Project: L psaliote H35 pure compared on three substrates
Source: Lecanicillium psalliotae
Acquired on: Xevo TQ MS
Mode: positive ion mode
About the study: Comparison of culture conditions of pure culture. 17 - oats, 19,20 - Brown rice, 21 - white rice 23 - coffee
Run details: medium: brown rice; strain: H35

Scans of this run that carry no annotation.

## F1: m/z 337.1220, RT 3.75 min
177.055 : 100
297.126 : 84
255.081 : 73
319.151 : 67
296.107 : 66
295.115 : 62
262.052 : 60
299.053 : 59
104.969 : 55
257.072 : 51

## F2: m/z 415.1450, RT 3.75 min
167.070 : 100
227.063 : 83
373.187 : 77
415.140 : 61
375.208 : 52
181.048 : 44
233.078 : 42
137.064 : 40
373.163 : 40
373.204 : 39

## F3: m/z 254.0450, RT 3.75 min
213.073 : 100
195.058 : 42
230.117 : 13
239.086 : 12
239.145 : 11
214.081 : 11
191.066 : 11
188.068 : 10
237.162 : 9
235.018 : 9

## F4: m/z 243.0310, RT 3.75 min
198.064 : 100
143.086 : 83
206.035 : 83
201.072 : 78
224.164 : 56
204.027 : 45
193.074 : 39
145.098 : 37
207.060 : 34
184.058 : 32

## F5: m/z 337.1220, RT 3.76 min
299.055 : 100
177.054 : 95
297.091 : 89
255.084 : 88
277.892 : 78
145.030 : 78
237.034 : 62
304.179 : 62
321.163 : 59
295.048 : 56

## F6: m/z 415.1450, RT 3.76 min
233.081 : 100
372.102 : 82
373.186 : 76
167.071 : 71
374.115 : 39
399.148 : 37
263.092 : 35
181.048 : 31
387.141 : 30
201.055 : 25

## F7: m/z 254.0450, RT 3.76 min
213.071 : 100
238.123 : 22
197.135 : 18
167.020 : 15
215.088 : 14
197.078 : 14
213.029 : 13
166.073 : 12
159.086 : 11
217.042 : 11

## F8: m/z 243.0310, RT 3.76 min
188.033 : 100
187.915 : 96
145.102 : 85
206.054 : 83
201.065 : 82
228.080 : 76
159.086 : 75
227.146 : 72
131.087 : 71
197.102 : 68

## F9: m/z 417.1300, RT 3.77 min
233.083 : 100
167.072 : 47
372.103 : 36
181.048 : 35
399.145 : 26
367.116 : 26
168.083 : 25
400.149 : 21
162.056 : 19
387.138 : 19

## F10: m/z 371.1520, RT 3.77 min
331.008 : 100
333.161 : 79
266.998 : 54
330.102 : 53
331.076 : 53
329.138 : 52
315.143 : 48
227.057 : 44
355.064 : 39
311.082 : 39

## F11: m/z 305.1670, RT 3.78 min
277.075 : 100
223.868 : 78
227.036 : 69
227.088 : 67
267.083 : 64
305.165 : 57
289.100 : 51
259.080 : 49
207.089 : 44
267.117 : 41

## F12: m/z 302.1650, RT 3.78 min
216.023 : 100
262.028 : 70
283.088 : 16
217.026 : 15
261.075 : 11
263.035 : 11
287.195 : 10
172.038 : 10
207.090 : 10
265.132 : 8

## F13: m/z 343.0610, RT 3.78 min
237.065 : 100
301.076 : 60
171.022 : 42
162.052 : 39
205.129 : 35
261.024 : 34
283.106 : 32
302.083 : 30
215.054 : 29
305.103 : 27

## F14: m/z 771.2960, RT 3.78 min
301.069 : 100
271.058 : 16
630.020 : 13
302.076 : 12
640.428 : 12
245.069 : 12
259.060 : 11
175.041 : 10
539.228 : 8
733.473 : 8

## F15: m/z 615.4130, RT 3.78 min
532.134 : 100
216.123 : 98
539.720 : 93
391.180 : 92
361.125 : 87
597.236 : 67
257.114 : 59
489.375 : 56
411.159 : 54
479.123 : 52

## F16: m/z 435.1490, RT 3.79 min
417.153 : 100
396.260 : 47
393.297 : 43
418.155 : 39
233.080 : 35
362.163 : 25
398.164 : 25
379.130 : 18
419.161 : 18
245.085 : 17

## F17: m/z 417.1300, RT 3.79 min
337.196 : 100
338.198 : 21
319.186 : 21
289.038 : 19
167.070 : 12
355.205 : 7
291.039 : 5
387.148 : 5
173.059 : 5
320.190 : 5

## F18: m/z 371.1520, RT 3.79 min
337.196 : 100
355.207 : 30
338.199 : 17
319.186 : 10
356.206 : 5
353.188 : 4
335.179 : 3

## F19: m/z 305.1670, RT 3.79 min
227.085 : 100
259.077 : 74
209.076 : 54
305.171 : 46
268.118 : 40
277.078 : 38
225.076 : 34
227.038 : 27
267.118 : 25
287.102 : 19

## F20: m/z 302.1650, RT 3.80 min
259.077 : 100
262.030 : 40
284.112 : 30
222.961 : 29
175.051 : 27
287.100 : 25
242.192 : 23
260.074 : 23
171.061 : 22
241.070 : 20

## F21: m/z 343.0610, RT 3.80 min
301.078 : 100
173.080 : 84
155.071 : 56
283.117 : 44
284.222 : 44
305.137 : 44
171.024 : 44
255.114 : 37
155.059 : 35
172.867 : 35

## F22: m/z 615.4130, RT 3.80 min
489.144 : 100
569.280 : 83
415.188 : 75
381.045 : 73
395.106 : 73
373.200 : 69
487.124 : 66
247.035 : 62
327.133 : 61
448.068 : 60

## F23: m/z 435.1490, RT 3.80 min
373.183 : 100
356.047 : 87
418.245 : 85
419.205 : 79
187.982 : 77
233.074 : 77
391.101 : 67
177.048 : 65
417.175 : 65
377.190 : 64

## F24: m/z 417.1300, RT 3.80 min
337.194 : 100
289.038 : 65
291.040 : 35
271.027 : 23
338.199 : 23
288.035 : 21
319.182 : 21
160.993 : 17
167.071 : 16
290.038 : 12

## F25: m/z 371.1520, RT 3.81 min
337.195 : 100
353.190 : 82
355.207 : 32
338.200 : 21
215.088 : 17
354.193 : 12
335.184 : 11
356.205 : 8
319.188 : 7
335.170 : 6

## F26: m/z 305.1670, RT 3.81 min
227.086 : 100
227.040 : 96
259.077 : 63
290.213 : 49
181.033 : 26
226.045 : 25
289.136 : 22
267.040 : 22
128.062 : 22
206.916 : 20

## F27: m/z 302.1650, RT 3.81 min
177.975 : 100
259.075 : 83
262.027 : 81
270.082 : 65
265.098 : 59
263.009 : 51
152.026 : 50
175.069 : 50
105.036 : 49
221.964 : 40

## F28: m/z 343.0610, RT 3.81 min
263.083 : 100
301.077 : 59
301.102 : 57
283.103 : 52
155.069 : 52
172.863 : 49
302.068 : 42
301.132 : 39
304.139 : 34
287.089 : 34

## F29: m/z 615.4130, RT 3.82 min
199.047 : 100
473.156 : 97
121.101 : 74
404.185 : 70
421.315 : 62
377.000 : 48
339.283 : 43
599.109 : 43
599.516 : 39
202.162 : 38

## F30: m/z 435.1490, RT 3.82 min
393.296 : 100
355.235 : 94
396.267 : 77
367.654 : 70
299.151 : 68
323.032 : 55
353.218 : 44
418.216 : 43
419.143 : 42
394.300 : 40

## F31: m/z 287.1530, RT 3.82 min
188.904 : 100
270.147 : 75
207.027 : 37
206.915 : 32
245.069 : 30
248.134 : 30
247.039 : 17
245.100 : 17
199.028 : 16
271.083 : 16

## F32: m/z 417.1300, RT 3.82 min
289.040 : 100
162.054 : 94
255.080 : 81
173.022 : 76
357.017 : 60
294.134 : 58
291.039 : 57
326.150 : 55
335.022 : 54
401.407 : 52

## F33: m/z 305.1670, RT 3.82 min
305.166 : 100
265.096 : 70
223.863 : 61
227.039 : 59
289.145 : 57
267.123 : 56
225.073 : 40
265.062 : 38
221.077 : 36
268.110 : 35

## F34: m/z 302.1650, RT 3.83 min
271.113 : 100
177.975 : 71
219.979 : 70
263.052 : 65
261.115 : 61
265.101 : 59
253.094 : 52
221.963 : 50
227.087 : 44
259.071 : 42

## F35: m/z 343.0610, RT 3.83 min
301.074 : 100
265.100 : 93
283.118 : 75
313.162 : 70
305.119 : 67
327.150 : 66
327.097 : 65
301.115 : 64
217.101 : 57
173.082 : 52

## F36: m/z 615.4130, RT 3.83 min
517.235 : 100
255.122 : 76
458.044 : 72
557.228 : 72
305.125 : 67
538.202 : 61
480.936 : 51
495.478 : 49
417.334 : 48
456.483 : 47

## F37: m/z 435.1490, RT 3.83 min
193.085 : 100
211.096 : 33
396.273 : 31
393.300 : 28
355.245 : 19
353.214 : 16
393.146 : 16
165.093 : 14
194.090 : 14
353.232 : 13

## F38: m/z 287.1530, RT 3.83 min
206.916 : 100
188.907 : 98
241.102 : 50
161.918 : 39
128.061 : 33
175.081 : 30
205.910 : 29
269.097 : 26
208.916 : 22
270.152 : 22

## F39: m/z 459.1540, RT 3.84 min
234.087 : 100
235.093 : 23
233.075 : 7
219.062 : 7
429.156 : 6
189.055 : 6
419.175 : 5
428.150 : 4
407.019 : 4
334.845 : 4

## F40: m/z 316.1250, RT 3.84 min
298.155 : 100
299.157 : 33
270.162 : 30
243.152 : 24
175.089 : 14
157.075 : 12
171.112 : 12
130.066 : 9
271.165 : 7
275.094 : 7

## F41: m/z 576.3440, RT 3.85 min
483.537 : 100
376.134 : 77
559.225 : 59
476.197 : 59
559.268 : 54
268.049 : 52
255.127 : 41
429.099 : 41
445.116 : 38
344.118 : 37

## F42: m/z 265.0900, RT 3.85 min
204.953 : 100
137.100 : 25
223.054 : 24
225.072 : 24
160.963 : 22
207.101 : 21
251.097 : 18
227.094 : 16
223.016 : 15
227.050 : 14

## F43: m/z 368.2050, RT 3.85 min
339.081 : 100
351.175 : 91
277.096 : 77
327.087 : 75
333.169 : 65
149.095 : 62
327.074 : 57
321.113 : 57
280.855 : 55
309.093 : 55

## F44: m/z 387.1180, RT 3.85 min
241.102 : 100
259.075 : 96
307.000 : 78
339.084 : 75
167.071 : 70
369.241 : 61
347.062 : 57
233.039 : 54
327.142 : 47
217.111 : 44

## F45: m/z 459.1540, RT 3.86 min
234.084 : 100
376.099 : 82
285.180 : 32
394.111 : 20
332.101 : 19
338.090 : 19
419.138 : 17
444.199 : 17
317.170 : 17
429.154 : 16

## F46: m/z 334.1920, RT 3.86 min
295.078 : 100
253.053 : 57
293.095 : 32
296.080 : 20
135.084 : 18
261.112 : 17
254.062 : 16
254.110 : 15
223.133 : 14
274.066 : 14

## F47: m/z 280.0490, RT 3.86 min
201.048 : 100
241.101 : 50
202.050 : 13
223.090 : 8
223.055 : 8
242.107 : 6
201.994 : 6
240.085 : 6
225.067 : 6
239.092 : 5

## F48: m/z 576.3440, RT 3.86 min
401.171 : 100
560.147 : 100
475.010 : 96
537.183 : 94
514.978 : 91
400.125 : 80
535.239 : 77
369.140 : 67
267.082 : 63
336.079 : 58

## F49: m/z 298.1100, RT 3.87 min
218.040 : 100
259.066 : 53
130.065 : 36
260.042 : 29
236.043 : 27
170.028 : 21
190.043 : 20
214.019 : 19
284.148 : 12
237.166 : 12

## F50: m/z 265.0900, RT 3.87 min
224.050 : 100
189.015 : 64
246.035 : 57
130.069 : 56
207.099 : 55
224.139 : 44
184.993 : 44
249.136 : 41
209.036 : 38
236.128 : 35

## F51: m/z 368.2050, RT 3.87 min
253.051 : 100
328.111 : 50
326.096 : 40
312.063 : 35
354.177 : 34
252.050 : 28
329.085 : 28
288.071 : 26
329.064 : 25
327.088 : 25

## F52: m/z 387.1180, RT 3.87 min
329.083 : 100
328.079 : 84
371.178 : 68
347.127 : 67
259.082 : 64
369.131 : 62
372.113 : 56
155.067 : 53
207.020 : 52
368.211 : 52

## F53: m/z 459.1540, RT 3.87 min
376.096 : 100
375.093 : 22
377.099 : 18
332.107 : 14
394.107 : 12
130.067 : 8
417.123 : 7
331.106 : 5
418.125 : 3
333.108 : 2

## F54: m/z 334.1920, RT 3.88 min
253.051 : 100
319.191 : 98
295.079 : 67
297.092 : 50
275.146 : 44
274.064 : 34
254.064 : 30
237.058 : 28
295.063 : 25
159.021 : 25

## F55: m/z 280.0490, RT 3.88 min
201.047 : 100
241.100 : 44
239.087 : 27
202.052 : 19
69.075 : 10
223.088 : 8
243.118 : 7
243.079 : 6
240.086 : 5
189.083 : 5

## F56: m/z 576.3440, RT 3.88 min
495.031 : 100
357.111 : 99
401.164 : 97
493.026 : 90
383.219 : 65
369.140 : 62
285.044 : 58
269.098 : 56
542.266 : 52
431.029 : 48

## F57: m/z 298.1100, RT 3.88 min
259.066 : 100
218.036 : 79
218.049 : 53
260.053 : 49
190.044 : 47
214.020 : 36
130.066 : 33
266.107 : 28
282.075 : 27
214.057 : 24

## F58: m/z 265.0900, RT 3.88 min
225.070 : 100
227.087 : 62
202.056 : 56
223.051 : 48
224.055 : 47
205.075 : 38
219.057 : 38
180.092 : 30
171.994 : 28
207.094 : 28

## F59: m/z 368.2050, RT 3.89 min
368.202 : 100
283.086 : 95
327.078 : 88
353.176 : 83
253.055 : 79
330.086 : 62
329.082 : 57
335.177 : 53
285.087 : 51
281.137 : 47

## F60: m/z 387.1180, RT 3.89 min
387.120 : 100
372.127 : 95
347.102 : 87
158.059 : 62
361.162 : 51
259.081 : 51
349.057 : 51
233.085 : 45
269.094 : 45
370.165 : 44

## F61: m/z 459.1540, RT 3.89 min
376.095 : 100
377.098 : 25
375.094 : 23
394.107 : 18
332.104 : 12
244.157 : 10
216.120 : 9
331.101 : 7
417.118 : 6
378.098 : 5

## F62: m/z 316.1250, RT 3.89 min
269.098 : 100
225.108 : 53
297.091 : 14
270.101 : 13
279.083 : 10
243.120 : 7
241.095 : 7
159.081 : 7
241.106 : 5
143.082 : 4

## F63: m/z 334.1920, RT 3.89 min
297.090 : 100
253.052 : 81
255.072 : 66
251.082 : 55
319.178 : 52
319.199 : 42
294.054 : 31
255.057 : 31
251.056 : 31
301.176 : 28

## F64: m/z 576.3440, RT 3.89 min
279.092 : 100
559.209 : 89
551.900 : 72
557.187 : 68
497.943 : 67
461.186 : 64
561.261 : 59
534.192 : 47
486.162 : 43
525.123 : 43

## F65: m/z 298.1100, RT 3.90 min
281.097 : 100
263.090 : 57
274.068 : 36
242.040 : 33
282.078 : 31
259.046 : 31
256.098 : 30
259.064 : 28
218.042 : 27
279.082 : 26

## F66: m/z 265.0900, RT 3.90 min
225.070 : 100
227.083 : 29
204.950 : 29
247.170 : 27
209.079 : 22
251.092 : 20
223.054 : 18
149.977 : 18
187.110 : 17
205.078 : 17

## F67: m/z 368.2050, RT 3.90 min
312.108 : 100
368.204 : 78
283.089 : 77
283.068 : 72
187.198 : 72
328.157 : 70
333.165 : 65
353.080 : 60
269.093 : 60
327.089 : 60

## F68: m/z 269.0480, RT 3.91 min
229.104 : 100
253.106 : 90
130.068 : 85
199.102 : 70
187.010 : 52
227.084 : 43
165.073 : 40
72.952 : 37
198.043 : 35
138.063 : 35

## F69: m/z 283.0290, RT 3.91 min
243.085 : 100
147.041 : 57
243.113 : 48
241.101 : 43
225.072 : 37
213.068 : 37
180.094 : 33
267.079 : 27
268.179 : 26
179.069 : 23

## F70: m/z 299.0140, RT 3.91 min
257.099 : 100
239.087 : 62
281.096 : 55
241.083 : 26
177.053 : 22
242.043 : 20
274.069 : 19
260.018 : 19
283.075 : 17
258.099 : 16

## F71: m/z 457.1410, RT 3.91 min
457.146 : 100
232.072 : 61
187.098 : 20
205.947 : 19
246.871 : 18
428.070 : 18
390.119 : 15
227.088 : 13
386.964 : 13
367.168 : 12

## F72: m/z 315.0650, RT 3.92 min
269.096 : 100
241.094 : 59
297.195 : 44
270.108 : 41
199.146 : 39
297.095 : 37
237.058 : 37
273.107 : 34
214.928 : 33
275.061 : 33

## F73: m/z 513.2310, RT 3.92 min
177.055 : 100
145.030 : 96
323.098 : 37
149.061 : 37
499.117 : 33
309.148 : 29
473.200 : 25
449.194 : 24
223.108 : 23
431.123 : 22

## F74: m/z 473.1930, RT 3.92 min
386.116 : 100
432.125 : 72
387.138 : 59
391.075 : 59
394.085 : 58
157.065 : 55
221.123 : 54
359.126 : 53
244.056 : 49
457.234 : 41

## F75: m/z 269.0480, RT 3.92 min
253.073 : 100
227.050 : 78
209.102 : 58
211.087 : 54
227.090 : 45
253.099 : 43
229.064 : 42
229.107 : 37
209.134 : 36
187.058 : 32

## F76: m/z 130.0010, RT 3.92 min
91.053 : 100
115.061 : 87
127.055 : 86
115.051 : 51
128.057 : 47
103.053 : 46
70.948 : 31
115.968 : 31
72.936 : 30
77.036 : 30

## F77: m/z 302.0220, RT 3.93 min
177.056 : 100
262.031 : 58
188.999 : 30
175.074 : 30
284.116 : 29
223.050 : 25
216.022 : 24
287.161 : 23
221.043 : 23
223.869 : 20

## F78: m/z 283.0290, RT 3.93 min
243.080 : 100
266.100 : 88
225.073 : 74
266.112 : 26
226.076 : 16
241.093 : 15
241.111 : 14
243.109 : 14
195.058 : 14
181.091 : 13

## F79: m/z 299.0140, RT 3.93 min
219.014 : 100
281.099 : 86
177.054 : 85
269.086 : 62
253.101 : 55
257.091 : 46
283.175 : 46
172.870 : 44
255.110 : 40
257.107 : 36

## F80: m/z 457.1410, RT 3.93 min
416.095 : 100
419.158 : 74
367.098 : 67
418.082 : 39
394.986 : 39
441.302 : 39
416.078 : 39
344.103 : 38
273.096 : 36
395.185 : 34

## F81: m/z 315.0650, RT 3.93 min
298.142 : 100
214.047 : 22
297.184 : 15
299.153 : 15
269.094 : 15
232.054 : 12
277.068 : 12
237.022 : 12
175.102 : 11
237.163 : 11

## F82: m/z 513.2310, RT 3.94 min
177.054 : 100
413.816 : 40
359.083 : 31
145.035 : 31
427.951 : 30
453.089 : 28
353.142 : 26
386.113 : 25
459.160 : 25
499.107 : 24

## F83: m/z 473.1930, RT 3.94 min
386.118 : 100
432.124 : 32
387.121 : 18
342.128 : 13
404.124 : 8
405.139 : 5
243.081 : 5
473.198 : 5
414.103 : 4
324.118 : 3

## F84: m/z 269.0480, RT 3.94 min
253.105 : 100
253.066 : 81
200.070 : 77
169.083 : 75
243.103 : 68
229.067 : 60
230.209 : 59
213.087 : 54
210.040 : 54
173.099 : 52

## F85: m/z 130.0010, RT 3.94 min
103.055 : 100
128.056 : 81
105.069 : 73
128.072 : 51
115.050 : 46
79.056 : 35
104.061 : 28
83.932 : 24
105.058 : 23
71.942 : 20

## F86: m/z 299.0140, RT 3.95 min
280.136 : 100
253.104 : 51
228.067 : 48
197.083 : 45
213.068 : 36
281.171 : 34
176.071 : 32
214.051 : 32
282.087 : 26
281.099 : 26

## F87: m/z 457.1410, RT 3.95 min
416.086 : 100
418.073 : 97
417.085 : 76
286.077 : 73
418.169 : 73
303.931 : 70
194.093 : 60
415.087 : 59
386.132 : 59
418.253 : 54

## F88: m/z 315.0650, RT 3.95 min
298.143 : 100
232.062 : 35
297.186 : 34
299.159 : 18
237.167 : 18
214.048 : 18
299.141 : 18
273.098 : 16
199.111 : 15
202.051 : 15

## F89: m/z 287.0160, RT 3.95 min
188.907 : 100
185.072 : 75
250.979 : 72
159.015 : 67
206.915 : 61
229.066 : 60
271.172 : 41
227.076 : 34
246.031 : 32
269.153 : 31

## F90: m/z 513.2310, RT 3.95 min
177.056 : 100
145.031 : 52
117.035 : 24
178.062 : 18
257.058 : 18
453.084 : 16
199.982 : 15
319.201 : 14
418.984 : 13
121.101 : 12

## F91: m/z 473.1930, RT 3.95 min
386.120 : 100
432.125 : 59
387.118 : 29
433.130 : 13
417.085 : 12
404.117 : 10
458.252 : 9
432.098 : 9
404.139 : 9
401.167 : 8

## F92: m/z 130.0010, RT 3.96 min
91.058 : 100
103.055 : 88
113.956 : 37
111.988 : 35
105.070 : 33
128.047 : 28
128.072 : 20

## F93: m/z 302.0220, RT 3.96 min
257.039 : 100
274.113 : 39
261.159 : 37
232.120 : 36
171.121 : 25
274.073 : 22
165.090 : 22
270.153 : 19
302.023 : 18
275.050 : 17

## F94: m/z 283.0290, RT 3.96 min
243.082 : 100
225.069 : 57
244.086 : 18
241.072 : 12
195.057 : 11
213.072 : 11
207.058 : 8
186.920 : 7
210.139 : 6
226.071 : 6

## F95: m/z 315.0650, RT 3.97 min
276.045 : 100
296.980 : 51
275.046 : 41
297.180 : 37
266.810 : 30
268.111 : 27
145.025 : 26
131.083 : 25
177.049 : 25
185.134 : 22

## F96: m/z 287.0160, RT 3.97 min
209.002 : 100
246.010 : 75
188.908 : 74
206.917 : 51
242.101 : 49
209.055 : 45
249.035 : 44
268.110 : 38
171.113 : 38
241.100 : 36

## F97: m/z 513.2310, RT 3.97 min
177.056 : 100
145.029 : 31
149.057 : 14
227.972 : 12
466.084 : 12
109.030 : 12
341.800 : 11
146.038 : 10
499.173 : 10
339.084 : 10

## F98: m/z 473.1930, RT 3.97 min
433.129 : 100
387.111 : 100
435.033 : 93
435.178 : 81
373.165 : 80
396.023 : 66
427.250 : 64
386.118 : 64
349.942 : 61
361.973 : 59

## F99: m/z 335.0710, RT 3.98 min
317.096 : 100
181.050 : 84
181.008 : 21
295.112 : 14
318.103 : 13
297.093 : 13
293.092 : 9
295.073 : 8
153.057 : 7
182.057 : 6

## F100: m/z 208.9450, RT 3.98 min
128.955 : 100
193.020 : 98
171.025 : 69
96.961 : 60
84.961 : 56
171.059 : 53
105.068 : 52
166.959 : 47
167.032 : 47
169.010 : 47

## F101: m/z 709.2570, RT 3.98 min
403.102 : 100
404.117 : 21
283.122 : 21
417.986 : 20
329.089 : 18
462.105 : 17
342.151 : 16
413.059 : 15
593.251 : 15
473.066 : 15

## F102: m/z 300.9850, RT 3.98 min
257.042 : 100
241.106 : 97
131.086 : 96
143.080 : 86
243.230 : 82
259.090 : 80
261.071 : 74
255.117 : 71
264.077 : 66
285.144 : 60

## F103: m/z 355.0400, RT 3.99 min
294.242 : 100
215.081 : 33
297.134 : 20
239.084 : 20
215.094 : 20
337.163 : 19
257.096 : 18
322.194 : 18
276.238 : 16
314.135 : 16

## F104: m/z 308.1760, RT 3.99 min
227.037 : 100
228.041 : 19
225.070 : 19
290.229 : 11
267.079 : 11
225.021 : 10
229.039 : 10
179.013 : 9
269.127 : 9
226.033 : 9

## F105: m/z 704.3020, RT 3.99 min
177.055 : 100
145.032 : 80
404.131 : 74
600.039 : 62
386.115 : 56
704.302 : 34
688.298 : 33
387.120 : 29
657.971 : 27
277.093 : 24

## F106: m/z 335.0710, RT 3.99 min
317.097 : 100
295.101 : 56
297.094 : 45
181.051 : 42
297.125 : 32
318.100 : 28
293.131 : 27
295.134 : 27
182.060 : 27
272.125 : 26

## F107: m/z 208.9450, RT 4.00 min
169.008 : 100
169.047 : 45
147.044 : 30
180.096 : 26
181.056 : 25
128.952 : 22
171.019 : 22
194.066 : 20
138.966 : 20
167.064 : 19

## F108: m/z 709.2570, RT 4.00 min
421.111 : 100
422.112 : 17
329.088 : 10
403.108 : 10
386.121 : 9
371.102 : 8
422.131 : 7
387.125 : 7
621.359 : 7
423.118 : 7

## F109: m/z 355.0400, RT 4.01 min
294.243 : 100
276.231 : 28
283.112 : 23
215.087 : 17
257.098 : 16
311.104 : 15
295.247 : 15
341.118 : 14
317.059 : 14
269.097 : 12

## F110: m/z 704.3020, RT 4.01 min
177.054 : 100
480.162 : 32
386.117 : 27
145.026 : 24
548.192 : 21
451.062 : 20
607.062 : 19
372.048 : 18
170.999 : 18
500.163 : 17

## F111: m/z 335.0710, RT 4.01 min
297.116 : 100
294.244 : 61
295.055 : 60
274.169 : 58
317.123 : 55
93.069 : 49
319.191 : 48
183.088 : 47
295.105 : 45
253.059 : 43

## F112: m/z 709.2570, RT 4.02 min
421.111 : 100
403.099 : 20
422.120 : 11
199.032 : 9
570.690 : 7
422.093 : 7
404.136 : 7
412.885 : 6
499.318 : 6
386.118 : 5

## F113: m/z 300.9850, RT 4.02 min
183.051 : 100
243.079 : 97
283.107 : 93
262.980 : 85
119.085 : 81
209.137 : 80
285.179 : 76
285.115 : 71
242.057 : 68
172.860 : 68

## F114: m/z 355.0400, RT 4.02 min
294.242 : 100
276.233 : 26
295.247 : 15
277.228 : 11
302.212 : 8
278.224 : 6
215.081 : 6
257.095 : 6
308.084 : 5
319.144 : 4

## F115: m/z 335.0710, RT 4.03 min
295.077 : 100
210.936 : 19
253.051 : 16
321.158 : 15
298.178 : 9
318.205 : 9
296.088 : 8
294.239 : 8
319.191 : 8
320.246 : 8

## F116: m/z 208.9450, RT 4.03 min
171.024 : 100
96.963 : 33
128.956 : 32
171.058 : 31
167.046 : 30
151.034 : 30
179.089 : 24
126.952 : 23
169.049 : 22
128.056 : 22

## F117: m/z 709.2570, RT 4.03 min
421.115 : 100
422.109 : 49
482.101 : 37
281.065 : 35
429.974 : 33
532.213 : 23
649.176 : 23
429.096 : 23
667.121 : 23
463.144 : 22

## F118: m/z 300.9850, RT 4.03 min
257.130 : 100
267.084 : 90
285.127 : 70
241.083 : 43
285.086 : 43
268.085 : 35
239.084 : 30
120.049 : 30
171.064 : 29
274.051 : 28
